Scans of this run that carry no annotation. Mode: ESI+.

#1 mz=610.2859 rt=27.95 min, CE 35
| m/z | rel. int. |
|---|---|
| 398.3130 | 100 |
| 449.1785 | 98 |
| 397.2506 | 54 |
| 448.1621 | 44 |
| 578.2142 | 36 |
| 366.2177 | 11 |
| 437.2230 | 11 |
| 195.1827 | 9 |
| 369.3149 | 9 |
| 436.1705 | 8 |
| 236.2303 | 7 |
| 365.1978 | 6 |
| 196.1682 | 6 |
| 368.2216 | 5 |
| 237.1910 | 4 |
| 592.3758 | 4 |

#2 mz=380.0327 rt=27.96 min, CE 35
| m/z | rel. int. |
|---|---|
| 311.9332 | 100 |

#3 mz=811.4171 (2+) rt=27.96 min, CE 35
| m/z | rel. int. |
|---|---|
| 737.1479 | 100 |
| 680.5080 | 45 |
| 736.4726 | 26 |
| 788.4265 | 23 |
| 722.8945 | 17 |
| 1165.5812 | 17 |
| 666.2104 | 14 |
| 679.9010 | 11 |
| 793.6879 | 10 |
| 1066.5093 | 7 |
| 1222.5066 | 7 |
| 727.8965 | 7 |
| 1166.5555 | 6 |
| 667.0341 | 6 |
| 1164.6124 | 5 |
| 802.1464 | 5 |
| 1221.7585 | 5 |
| 681.3999 | 4 |

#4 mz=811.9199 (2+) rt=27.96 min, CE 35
| m/z | rel. int. |
|---|---|
| 737.4329 | 100 |
| 680.6878 | 47 |
| 736.6724 | 34 |
| 789.0126 | 25 |
| 723.1656 | 17 |
| 1166.5153 | 12 |
| 681.3708 | 12 |
| 667.0060 | 11 |
| 679.9904 | 11 |
| 802.5927 | 9 |
| 1165.4812 | 8 |
| 794.3462 | 8 |
| 666.0417 | 6 |
| 1164.3497 | 6 |
| 1223.4777 | 5 |
| 1066.5931 | 5 |
| 1065.6282 | 5 |
| 1222.6208 | 5 |

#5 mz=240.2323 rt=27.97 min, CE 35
| m/z | rel. int. |
|---|---|
| 195.1626 | 100 |
| 222.2251 | 32 |
| 223.0835 | 17 |
| 68.0078 | 14 |
| 204.9937 | 10 |
| 178.1199 | 10 |
| 204.1624 | 9 |
| 209.1544 | 9 |
| 230.8914 | 7 |
| 176.0146 | 7 |
| 194.1703 | 7 |
| 202.1058 | 6 |
| 176.9747 | 5 |
| 181.1663 | 5 |
| 211.9964 | 5 |
| 213.0501 | 5 |
| 215.1687 | 4 |
| 133.0874 | 4 |

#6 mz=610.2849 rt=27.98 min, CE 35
| m/z | rel. int. |
|---|---|
| 398.2636 | 100 |
| 449.2119 | 97 |
| 448.2247 | 52 |
| 397.2172 | 47 |
| 578.2449 | 37 |
| 437.1717 | 15 |
| 195.0819 | 13 |
| 366.2334 | 11 |
| 369.2352 | 9 |
| 365.2426 | 7 |
| 196.1541 | 6 |
| 236.0803 | 6 |
| 436.1601 | 6 |
| 368.2043 | 5 |

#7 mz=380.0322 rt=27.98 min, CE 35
| m/z | rel. int. |
|---|---|
| 311.9198 | 100 |

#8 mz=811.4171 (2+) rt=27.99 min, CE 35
| m/z | rel. int. |
|---|---|
| 736.7822 | 100 |
| 680.2371 | 52 |
| 737.4756 | 35 |
| 788.5004 | 25 |
| 1165.5593 | 16 |
| 722.8230 | 16 |
| 666.4614 | 16 |
| 680.9453 | 14 |
| 1164.6133 | 10 |
| 1222.5110 | 10 |
| 1066.4409 | 9 |
| 793.6577 | 9 |
| 1166.4863 | 6 |
| 995.4000 | 5 |
| 727.7948 | 4 |
| 728.5560 | 4 |

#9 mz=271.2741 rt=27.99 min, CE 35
| m/z | rel. int. |
|---|---|
| 254.2336 | 100 |

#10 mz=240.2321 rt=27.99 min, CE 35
| m/z | rel. int. |
|---|---|
| 70.0320 | 100 |
| 195.1796 | 5 |

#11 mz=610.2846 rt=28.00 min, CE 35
| m/z | rel. int. |
|---|---|
| 398.2625 | 100 |
| 449.2410 | 98 |
| 397.2263 | 43 |
| 448.2240 | 40 |
| 578.3606 | 27 |
| 195.1734 | 14 |
| 366.2843 | 13 |
| 437.2365 | 11 |
| 577.7554 | 11 |
| 369.2682 | 10 |
| 436.2216 | 9 |
| 236.2666 | 8 |
| 593.2779 | 6 |
| 196.0659 | 6 |
| 368.2344 | 5 |
| 365.2051 | 4 |
| 237.1330 | 4 |

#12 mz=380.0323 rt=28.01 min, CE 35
| m/z | rel. int. |
|---|---|
| 311.9299 | 100 |

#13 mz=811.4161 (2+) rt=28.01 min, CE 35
| m/z | rel. int. |
|---|---|
| 736.7464 | 100 |
| 680.2180 | 47 |
| 737.5035 | 33 |
| 788.3736 | 23 |
| 680.9588 | 16 |
| 666.1965 | 15 |
| 1165.5122 | 15 |
| 793.6320 | 14 |
| 722.7901 | 13 |
| 1164.6713 | 9 |
| 1222.6423 | 8 |
| 1166.4961 | 7 |
| 728.1512 | 6 |
| 1066.4753 | 6 |
| 789.0541 | 6 |
| 723.6288 | 6 |
| 1065.5400 | 6 |
| 666.9529 | 5 |

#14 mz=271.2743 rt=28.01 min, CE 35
| m/z | rel. int. |
|---|---|
| 254.2372 | 100 |

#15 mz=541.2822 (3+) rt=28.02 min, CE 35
| m/z | rel. int. |
|---|---|
| 736.5027 | 100 |
| 491.2900 | 13 |
| 509.7216 | 11 |
| 525.5291 | 7 |
| 737.3884 | 5 |
| 497.8823 | 4 |

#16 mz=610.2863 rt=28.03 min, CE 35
| m/z | rel. int. |
|---|---|
| 398.2853 | 100 |
| 449.2081 | 99 |
| 448.2003 | 51 |
| 397.2099 | 45 |
| 578.2213 | 37 |
| 195.1406 | 14 |
| 369.2238 | 13 |
| 366.2335 | 12 |
| 437.1734 | 12 |
| 368.2745 | 9 |
| 236.2237 | 8 |
| 365.2278 | 8 |
| 436.1389 | 8 |
| 196.0781 | 5 |
| 435.1583 | 5 |
| 577.5480 | 4 |

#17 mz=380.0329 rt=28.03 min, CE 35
| m/z | rel. int. |
|---|---|
| 311.9824 | 100 |

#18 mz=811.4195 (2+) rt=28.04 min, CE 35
| m/z | rel. int. |
|---|---|
| 736.7359 | 100 |
| 680.2327 | 59 |
| 737.4346 | 48 |
| 788.4735 | 27 |
| 1165.4581 | 23 |
| 723.0102 | 18 |
| 680.9789 | 18 |
| 666.2519 | 16 |
| 793.6953 | 14 |
| 1164.4626 | 11 |
| 1222.5349 | 9 |
| 1066.4785 | 8 |
| 1166.4656 | 7 |
| 1065.4656 | 6 |
| 802.0794 | 6 |
| 995.3957 | 5 |
| 727.7272 | 5 |
| 1223.5717 | 4 |

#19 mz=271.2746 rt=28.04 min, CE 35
| m/z | rel. int. |
|---|---|
| 254.2870 | 100 |

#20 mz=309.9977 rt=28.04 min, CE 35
| m/z | rel. int. |
|---|---|
| 281.9659 | 100 |
| 246.0486 | 63 |
| 267.9787 | 47 |
| 244.0128 | 29 |
| 204.0154 | 18 |
| 201.9246 | 9 |
| 247.0649 | 9 |
| 209.1436 | 7 |
| 177.0894 | 6 |
| 245.0313 | 5 |

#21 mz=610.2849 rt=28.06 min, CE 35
| m/z | rel. int. |
|---|---|
| 398.2155 | 100 |
| 449.2195 | 98 |
| 448.2412 | 56 |
| 397.1942 | 49 |
| 578.3709 | 29 |
| 195.1656 | 20 |
| 366.3331 | 15 |
| 437.2527 | 14 |
| 369.2268 | 9 |
| 236.1829 | 9 |
| 365.2530 | 8 |
| 436.1978 | 7 |
| 577.6793 | 7 |
| 368.2623 | 6 |
| 196.0775 | 5 |
| 593.4050 | 5 |

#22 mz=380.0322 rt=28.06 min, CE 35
| m/z | rel. int. |
|---|---|
| 311.9064 | 100 |

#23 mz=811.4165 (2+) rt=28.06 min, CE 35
| m/z | rel. int. |
|---|---|
| 736.7573 | 100 |
| 680.3443 | 63 |
| 737.4780 | 30 |
| 1165.5212 | 19 |
| 788.2518 | 16 |
| 666.1330 | 16 |
| 723.1448 | 13 |
| 1164.5237 | 12 |
| 793.8936 | 7 |
| 788.9111 | 7 |
| 1066.4236 | 7 |
| 1222.4883 | 7 |
| 1166.4861 | 5 |
| 793.2450 | 5 |
| 1065.3795 | 5 |
| 666.8359 | 4 |
| 722.4749 | 4 |

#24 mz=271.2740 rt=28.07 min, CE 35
| m/z | rel. int. |
|---|---|
| 254.3052 | 100 |

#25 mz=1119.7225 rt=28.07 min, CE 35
| m/z | rel. int. |
|---|---|
| 939.5920 | 100 |
| 957.5712 | 76 |
| 895.4712 | 76 |
| 759.3081 | 36 |
| 338.3163 | 18 |

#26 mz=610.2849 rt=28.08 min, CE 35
| m/z | rel. int. |
|---|---|
| 449.2471 | 100 |
| 398.2447 | 94 |
| 448.2283 | 49 |
| 397.2029 | 48 |
| 578.3796 | 31 |
| 195.0933 | 14 |
| 366.2012 | 11 |
| 437.1931 | 11 |
| 236.1421 | 9 |
| 436.2391 | 7 |
| 365.1714 | 7 |
| 369.2603 | 6 |
| 196.0662 | 6 |
| 435.2281 | 5 |
| 577.6816 | 5 |
| 368.2260 | 5 |
| 592.3255 | 4 |
| 237.2485 | 4 |

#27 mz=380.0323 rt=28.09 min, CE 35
| m/z | rel. int. |
|---|---|
| 311.9438 | 100 |

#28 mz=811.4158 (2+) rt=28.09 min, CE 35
| m/z | rel. int. |
|---|---|
| 736.7737 | 100 |
| 680.3651 | 69 |
| 737.5466 | 37 |
| 788.4651 | 24 |
| 1165.5352 | 20 |
| 666.2631 | 18 |
| 722.8382 | 16 |
| 1164.5173 | 10 |
| 1066.4741 | 9 |
| 794.0383 | 8 |
| 1222.5559 | 8 |
| 1166.4724 | 6 |
| 1065.3909 | 5 |
| 727.9448 | 5 |
| 793.2646 | 4 |
| 1221.6873 | 4 |
| 723.7642 | 4 |
| 667.0720 | 4 |

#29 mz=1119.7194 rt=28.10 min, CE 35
| m/z | rel. int. |
|---|---|
| 1101.1686 | 100 |
| 927.3972 | 44 |
| 1092.2452 | 44 |
| 873.6071 | 40 |
| 921.4954 | 38 |
| 1061.0712 | 32 |
| 942.2966 | 31 |
| 618.3756 | 28 |
| 1087.5812 | 26 |
| 485.7445 | 24 |
| 957.3899 | 13 |
| 357.2103 | 13 |
| 747.6526 | 9 |

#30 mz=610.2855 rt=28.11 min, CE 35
| m/z | rel. int. |
|---|---|
| 398.2335 | 100 |
| 449.2495 | 97 |
| 397.2590 | 42 |
| 448.2454 | 38 |
| 578.2468 | 29 |
| 195.1270 | 13 |
| 366.2433 | 12 |
| 437.2297 | 11 |
| 369.2541 | 10 |
| 196.1188 | 6 |
| 237.1922 | 6 |
| 236.1438 | 6 |
| 365.1629 | 6 |
| 436.2102 | 5 |
| 368.2448 | 5 |
| 593.2409 | 5 |

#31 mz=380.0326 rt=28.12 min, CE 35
| m/z | rel. int. |
|---|---|
| 311.9569 | 100 |

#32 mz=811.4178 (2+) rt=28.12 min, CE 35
| m/z | rel. int. |
|---|---|
| 736.9458 | 100 |
| 680.2171 | 42 |
| 788.5044 | 22 |
| 1165.4917 | 18 |
| 680.9269 | 14 |
| 666.2766 | 12 |
| 722.7868 | 11 |
| 728.0641 | 6 |
| 1222.5562 | 6 |
| 1066.4347 | 6 |
| 793.9264 | 6 |
| 1164.4774 | 5 |
| 1166.4291 | 5 |
| 723.5104 | 4 |

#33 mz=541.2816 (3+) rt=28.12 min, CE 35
| m/z | rel. int. |
|---|---|
| 736.5044 | 100 |
| 491.3143 | 15 |
| 509.6885 | 9 |
| 525.4438 | 6 |
| 680.0714 | 5 |
| 497.8868 | 5 |

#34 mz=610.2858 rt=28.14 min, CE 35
| m/z | rel. int. |
|---|---|
| 398.3246 | 100 |
| 449.3066 | 81 |
| 448.2082 | 45 |
| 397.2319 | 42 |
| 578.1850 | 35 |
| 195.0733 | 15 |
| 366.2214 | 11 |
| 437.2912 | 11 |
| 369.1415 | 9 |
| 436.1937 | 7 |
| 368.1754 | 6 |
| 236.1663 | 6 |
| 196.1907 | 5 |
| 365.1620 | 5 |

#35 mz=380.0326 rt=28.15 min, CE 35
| m/z | rel. int. |
|---|---|
| 311.9001 | 100 |

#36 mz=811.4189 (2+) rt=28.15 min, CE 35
| m/z | rel. int. |
|---|---|
| 736.7728 | 100 |
| 680.2294 | 45 |
| 737.4551 | 31 |
| 788.5381 | 25 |
| 681.0676 | 15 |
| 1165.5807 | 15 |
| 666.1759 | 14 |
| 1164.7153 | 12 |
| 793.7182 | 10 |
| 722.8332 | 9 |
| 1066.4755 | 8 |
| 1222.4971 | 6 |
| 723.4860 | 5 |
| 1166.5811 | 5 |
| 728.0822 | 5 |

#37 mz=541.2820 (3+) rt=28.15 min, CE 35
| m/z | rel. int. |
|---|---|
| 736.5058 | 100 |
| 491.3661 | 15 |
| 509.6795 | 8 |
| 525.3448 | 5 |
| 680.0751 | 4 |

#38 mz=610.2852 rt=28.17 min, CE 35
| m/z | rel. int. |
|---|---|
| 398.2442 | 100 |
| 449.2347 | 97 |
| 397.2651 | 46 |
| 448.2141 | 44 |
| 578.2705 | 41 |
| 195.1470 | 13 |
| 366.2161 | 12 |
| 369.2845 | 12 |
| 437.1629 | 10 |
| 236.2202 | 8 |
| 368.2504 | 7 |
| 196.1753 | 6 |
| 436.3254 | 5 |
| 365.2673 | 5 |
| 593.3971 | 4 |

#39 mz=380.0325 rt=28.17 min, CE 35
| m/z | rel. int. |
|---|---|
| 311.9051 | 100 |

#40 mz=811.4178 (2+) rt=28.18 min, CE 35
| m/z | rel. int. |
|---|---|
| 736.9065 | 100 |
| 680.3351 | 47 |
| 1165.5032 | 16 |
| 788.3731 | 15 |
| 722.9688 | 13 |
| 793.7138 | 9 |
| 666.2142 | 9 |
| 1164.4910 | 7 |
| 1222.5159 | 6 |
| 1066.5107 | 6 |
| 789.0831 | 5 |
| 1065.4966 | 5 |
| 1166.5701 | 4 |

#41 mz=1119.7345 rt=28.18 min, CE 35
| m/z | rel. int. |
|---|---|
| 933.9397 | 100 |
| 927.4485 | 77 |
| 1006.8674 | 62 |
| 928.3163 | 53 |
| 624.5300 | 39 |
| 517.5842 | 36 |
| 1065.3521 | 36 |
| 1005.4054 | 34 |
| 1101.8087 | 21 |

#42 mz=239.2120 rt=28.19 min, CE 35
| m/z | rel. int. |
|---|---|
| 220.9604 | 100 |
| 203.1476 | 41 |
| 208.0567 | 21 |
| 169.0823 | 16 |
| 205.0840 | 15 |
| 89.0769 | 14 |
| 77.0866 | 14 |
| 88.0064 | 14 |
| 202.0334 | 14 |
| 210.9610 | 13 |
| 156.9852 | 12 |
| 193.1369 | 11 |
| 180.8836 | 9 |
| 223.0860 | 7 |
| 178.1568 | 5 |
| 162.8668 | 5 |
| 206.9554 | 5 |
| 190.1299 | 5 |

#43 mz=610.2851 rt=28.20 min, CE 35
| m/z | rel. int. |
|---|---|
| 449.2129 | 100 |
| 398.2301 | 90 |
| 448.1681 | 55 |
| 397.2531 | 50 |
| 578.3131 | 41 |
| 195.0725 | 16 |
| 437.2195 | 13 |
| 366.2577 | 13 |
| 369.2971 | 9 |
| 368.2563 | 8 |
| 236.1556 | 7 |
| 436.1338 | 7 |
| 196.1592 | 6 |
| 365.2543 | 6 |
| 435.1704 | 4 |
| 592.3780 | 4 |

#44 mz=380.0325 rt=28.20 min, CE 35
| m/z | rel. int. |
|---|---|
| 311.9426 | 100 |

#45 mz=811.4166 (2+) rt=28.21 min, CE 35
| m/z | rel. int. |
|---|---|
| 736.9351 | 100 |
| 680.4650 | 43 |
| 788.5430 | 19 |
| 1165.4945 | 19 |
| 666.1815 | 10 |
| 679.7903 | 8 |
| 793.6374 | 8 |
| 722.7612 | 7 |
| 1164.5090 | 7 |
| 1222.5992 | 6 |
| 1066.4309 | 6 |
| 1166.5728 | 6 |
| 737.9432 | 5 |
| 728.0486 | 5 |
| 723.4210 | 5 |

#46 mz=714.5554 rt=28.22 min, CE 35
| m/z | rel. int. |
|---|---|
| 573.3932 | 100 |
| 696.4279 | 81 |
| 553.3766 | 26 |
| 670.1392 | 21 |
| 552.6841 | 18 |
| 498.2799 | 17 |
| 697.2290 | 17 |
| 574.0945 | 16 |
| 623.6973 | 14 |
| 665.2927 | 12 |
| 641.4103 | 11 |
| 668.5111 | 11 |
| 475.4207 | 11 |
| 615.3525 | 11 |
| 555.6452 | 10 |
| 671.6750 | 10 |
| 596.5225 | 9 |
| 684.1573 | 9 |

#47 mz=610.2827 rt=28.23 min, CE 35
| m/z | rel. int. |
|---|---|
| 449.2346 | 100 |
| 398.2705 | 88 |
| 397.2666 | 50 |
| 448.2617 | 45 |
| 578.2870 | 34 |
| 195.1379 | 17 |
| 437.1655 | 14 |
| 369.1730 | 12 |
| 366.1990 | 11 |
| 436.1591 | 6 |
| 577.6449 | 5 |
| 365.2258 | 5 |
| 236.1821 | 5 |
| 196.0966 | 5 |
| 368.2381 | 4 |

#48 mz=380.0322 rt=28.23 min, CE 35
| m/z | rel. int. |
|---|---|
| 311.9858 | 100 |

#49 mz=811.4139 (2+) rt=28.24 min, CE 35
| m/z | rel. int. |
|---|---|
| 736.7736 | 100 |
| 680.2615 | 52 |
| 737.4132 | 33 |
| 1165.5465 | 22 |
| 680.9733 | 18 |
| 788.4841 | 17 |
| 722.8008 | 14 |
| 666.1186 | 10 |
| 793.6432 | 9 |
| 1164.4717 | 8 |
| 1066.4908 | 8 |
| 1222.5120 | 7 |
| 723.5214 | 6 |
| 728.6329 | 6 |
| 1221.5723 | 6 |
| 738.0237 | 4 |

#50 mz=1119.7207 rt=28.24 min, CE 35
| m/z | rel. int. |
|---|---|
| 755.4114 | 100 |
| 1101.9971 | 94 |
| 990.4490 | 73 |
| 1038.0872 | 71 |
| 1023.5708 | 69 |
| 904.4170 | 69 |
| 1083.8894 | 65 |
| 1027.0681 | 38 |

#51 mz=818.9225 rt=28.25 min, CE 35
| m/z | rel. int. |
|---|---|
| 736.5469 | 100 |
| 787.1520 | 96 |
| 786.3685 | 87 |
| 778.0256 | 84 |
| 680.0688 | 84 |
| 801.2220 | 35 |
| 744.6063 | 18 |
| 722.6328 | 18 |
| 687.9876 | 15 |
| 472.2636 | 15 |
| 737.4904 | 14 |
| 665.7917 | 12 |
| 680.9118 | 11 |
| 666.6801 | 10 |
| 802.2108 | 9 |
| 808.5045 | 9 |
| 571.3058 | 8 |
| 809.5753 | 8 |

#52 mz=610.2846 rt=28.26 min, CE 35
| m/z | rel. int. |
|---|---|
| 398.2097 | 100 |
| 449.2176 | 94 |
| 448.1881 | 54 |
| 397.2120 | 50 |
| 578.2787 | 43 |
| 195.0840 | 15 |
| 366.3226 | 13 |
| 437.1710 | 13 |
| 369.2621 | 9 |
| 436.1514 | 8 |
| 368.2648 | 7 |
| 236.1824 | 6 |
| 365.2407 | 6 |
| 592.3788 | 6 |
| 196.0584 | 5 |
| 174.0808 | 4 |

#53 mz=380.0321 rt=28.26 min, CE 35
| m/z | rel. int. |
|---|---|
| 311.9479 | 100 |

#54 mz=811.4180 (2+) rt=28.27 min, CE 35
| m/z | rel. int. |
|---|---|
| 736.9328 | 100 |
| 680.4620 | 49 |
| 788.3209 | 18 |
| 1165.5909 | 15 |
| 666.2901 | 15 |
| 1164.6722 | 9 |
| 793.6710 | 9 |
| 722.7339 | 9 |
| 728.0861 | 5 |
| 1066.4966 | 5 |
| 788.9368 | 5 |
| 737.9616 | 5 |
| 723.3397 | 4 |
| 1222.5365 | 4 |

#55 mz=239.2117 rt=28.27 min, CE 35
| m/z | rel. int. |
|---|---|
| 133.1662 | 100 |
| 221.0887 | 95 |
| 203.2548 | 79 |
| 208.1855 | 69 |
| 193.1612 | 32 |
| 194.9419 | 28 |
| 229.9855 | 25 |
| 204.0896 | 21 |
| 154.9919 | 21 |
| 222.0771 | 19 |
| 227.1368 | 18 |
| 145.1167 | 14 |
| 225.1627 | 13 |
| 223.1243 | 11 |
| 216.2357 | 10 |
| 205.0261 | 10 |
| 179.1147 | 8 |
| 80.9486 | 8 |

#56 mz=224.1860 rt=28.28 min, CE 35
| m/z | rel. int. |
|---|---|
| 208.1672 | 100 |
| 207.1177 | 74 |
| 183.0334 | 57 |
| 206.1995 | 20 |
| 196.1081 | 16 |
| 193.2495 | 14 |
| 161.0970 | 8 |
| 197.0997 | 8 |
| 200.8298 | 7 |
| 210.1653 | 6 |
| 189.0541 | 5 |
| 182.1201 | 4 |

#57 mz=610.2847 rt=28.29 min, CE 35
| m/z | rel. int. |
|---|---|
| 449.2083 | 100 |
| 398.2271 | 96 |
| 448.2041 | 46 |
| 397.2086 | 46 |
| 578.3762 | 33 |
| 195.0697 | 14 |
| 366.2850 | 11 |
| 437.2131 | 10 |
| 369.2104 | 10 |
| 368.3299 | 6 |
| 436.1485 | 6 |
| 236.1371 | 6 |
| 577.6321 | 5 |
| 593.2847 | 5 |
| 365.3693 | 5 |
| 196.1932 | 4 |

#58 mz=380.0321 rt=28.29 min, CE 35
| m/z | rel. int. |
|---|---|
| 311.9146 | 100 |

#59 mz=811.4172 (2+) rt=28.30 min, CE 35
| m/z | rel. int. |
|---|---|
| 737.1076 | 100 |
| 736.4890 | 58 |
| 680.1683 | 56 |
| 788.2626 | 20 |
| 1165.4806 | 18 |
| 680.9802 | 17 |
| 723.0744 | 16 |
| 666.2023 | 15 |
| 1164.4873 | 12 |
| 793.6149 | 10 |
| 1222.5739 | 9 |
| 1066.5342 | 9 |
| 728.1447 | 8 |
| 788.9732 | 8 |
| 1166.4771 | 6 |
| 801.8455 | 6 |
| 722.4291 | 6 |
| 1065.3848 | 6 |

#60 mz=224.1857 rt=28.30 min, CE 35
| m/z | rel. int. |
|---|---|
| 207.1217 | 100 |
| 208.0350 | 89 |
| 183.0395 | 32 |
| 206.1092 | 10 |
| 196.0446 | 9 |
| 178.9625 | 6 |
| 210.0933 | 6 |
| 178.1370 | 5 |
| 209.0708 | 5 |
| 188.8079 | 4 |
| 176.1797 | 4 |

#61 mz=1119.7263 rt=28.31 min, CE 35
| m/z | rel. int. |
|---|---|
| 938.9268 | 100 |
| 1101.3873 | 62 |
| 926.4031 | 61 |
| 1075.5042 | 57 |
| 683.2219 | 49 |
| 989.4244 | 35 |
| 887.5099 | 24 |

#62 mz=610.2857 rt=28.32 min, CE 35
| m/z | rel. int. |
|---|---|
| 398.2241 | 100 |
| 449.2328 | 99 |
| 448.2345 | 56 |
| 397.2534 | 51 |
| 578.2239 | 38 |
| 195.0682 | 16 |
| 366.2032 | 12 |
| 437.1325 | 11 |
| 369.1683 | 10 |
| 368.2579 | 7 |
| 236.2085 | 7 |
| 365.2394 | 7 |
| 196.0638 | 7 |
| 436.2203 | 6 |
| 592.2880 | 5 |

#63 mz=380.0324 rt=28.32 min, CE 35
| m/z | rel. int. |
|---|---|
| 311.9487 | 100 |

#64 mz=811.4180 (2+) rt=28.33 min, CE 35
| m/z | rel. int. |
|---|---|
| 736.7587 | 100 |
| 680.2334 | 46 |
| 737.4728 | 34 |
| 1165.5664 | 22 |
| 788.3137 | 18 |
| 666.2050 | 14 |
| 681.0087 | 12 |
| 722.8118 | 11 |
| 789.0403 | 11 |
| 793.6160 | 10 |
| 1164.6177 | 10 |
| 1222.4628 | 7 |
| 1066.4495 | 7 |
| 1166.5947 | 5 |
| 723.5455 | 5 |
| 666.9805 | 5 |
| 728.4855 | 5 |
| 995.4743 | 4 |

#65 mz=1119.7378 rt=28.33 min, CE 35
| m/z | rel. int. |
|---|---|
| 1101.6338 | 100 |
| 957.4496 | 78 |
| 414.3771 | 44 |
| 1074.6624 | 35 |
| 787.5808 | 34 |
| 990.6263 | 26 |
| 970.4994 | 25 |
| 1043.1245 | 14 |
| 935.1650 | 12 |
| 676.4487 | 12 |

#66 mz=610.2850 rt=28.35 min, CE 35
| m/z | rel. int. |
|---|---|
| 398.2865 | 100 |
| 449.2764 | 99 |
| 397.2018 | 49 |
| 448.2456 | 49 |
| 578.2038 | 41 |
| 195.1051 | 17 |
| 437.2377 | 12 |
| 366.2216 | 12 |
| 369.2410 | 11 |
| 365.2740 | 9 |
| 368.1302 | 8 |
| 436.2198 | 7 |
| 236.1643 | 7 |
| 237.2418 | 5 |
| 196.2181 | 5 |
| 593.3275 | 5 |

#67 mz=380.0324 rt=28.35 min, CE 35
| m/z | rel. int. |
|---|---|
| 311.9002 | 100 |

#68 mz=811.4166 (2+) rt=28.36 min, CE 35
| m/z | rel. int. |
|---|---|
| 736.9398 | 100 |
| 680.4350 | 47 |
| 788.4732 | 18 |
| 1165.5597 | 13 |
| 666.2304 | 10 |
| 793.5370 | 8 |
| 1164.6526 | 8 |
| 722.7422 | 8 |
| 1222.5576 | 6 |
| 1166.5967 | 6 |
| 728.0615 | 5 |
| 723.4880 | 4 |

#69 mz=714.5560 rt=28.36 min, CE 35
| m/z | rel. int. |
|---|---|
| 696.3005 | 100 |
| 573.4628 | 85 |
| 553.3212 | 59 |
| 671.6588 | 34 |
| 470.8528 | 27 |
| 632.2850 | 22 |
| 670.0922 | 20 |
| 633.2034 | 19 |
| 532.8145 | 19 |
| 534.2354 | 19 |
| 668.4409 | 14 |
| 652.0962 | 13 |
| 595.6928 | 13 |
| 488.9354 | 13 |
| 706.0843 | 12 |
| 539.1776 | 11 |
| 458.2803 | 11 |
| 600.2946 | 11 |

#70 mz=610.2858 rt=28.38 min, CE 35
| m/z | rel. int. |
|---|---|
| 449.2193 | 100 |
| 398.2313 | 88 |
| 448.2592 | 51 |
| 397.2122 | 45 |
| 578.2513 | 31 |
| 195.0814 | 13 |
| 366.2841 | 12 |
| 437.2436 | 10 |
| 369.2615 | 9 |
| 236.0834 | 7 |
| 436.1674 | 6 |
| 196.1325 | 6 |
| 368.2755 | 5 |
| 592.3162 | 5 |
| 365.1680 | 5 |
| 593.3104 | 4 |

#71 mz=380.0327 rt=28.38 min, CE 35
| m/z | rel. int. |
|---|---|
| 311.9319 | 100 |

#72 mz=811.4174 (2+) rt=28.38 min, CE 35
| m/z | rel. int. |
|---|---|
| 736.7572 | 100 |
| 680.2166 | 54 |
| 737.4980 | 37 |
| 788.4927 | 27 |
| 1165.4971 | 19 |
| 666.5347 | 15 |
| 681.0009 | 14 |
| 722.9051 | 14 |
| 1164.4993 | 10 |
| 793.5187 | 10 |
| 1222.5463 | 8 |
| 1166.5010 | 7 |
| 1066.4894 | 7 |
| 794.2949 | 5 |
| 665.9095 | 5 |
| 1065.4364 | 5 |

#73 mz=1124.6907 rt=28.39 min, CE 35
| m/z | rel. int. |
|---|---|
| 1066.5487 | 100 |
| 1106.5764 | 24 |
| 995.6167 | 5 |

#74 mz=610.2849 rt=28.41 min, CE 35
| m/z | rel. int. |
|---|---|
| 449.2408 | 100 |
| 398.2958 | 97 |
| 448.2586 | 50 |
| 397.3450 | 50 |
| 578.2737 | 36 |
| 195.1098 | 16 |
| 366.2009 | 11 |
| 437.2714 | 11 |
| 369.2976 | 9 |
| 436.2817 | 8 |
| 577.5776 | 6 |
| 365.1979 | 6 |
| 196.1517 | 5 |
| 236.2372 | 5 |
| 368.1915 | 4 |
| 435.3030 | 4 |

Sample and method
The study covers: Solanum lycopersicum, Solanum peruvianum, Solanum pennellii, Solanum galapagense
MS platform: LTQ-FT (Thermo Fisher Scientific)
Sample: tissue: fruit; organism: Solanum habrochaites; cultivar: LA1777
Title: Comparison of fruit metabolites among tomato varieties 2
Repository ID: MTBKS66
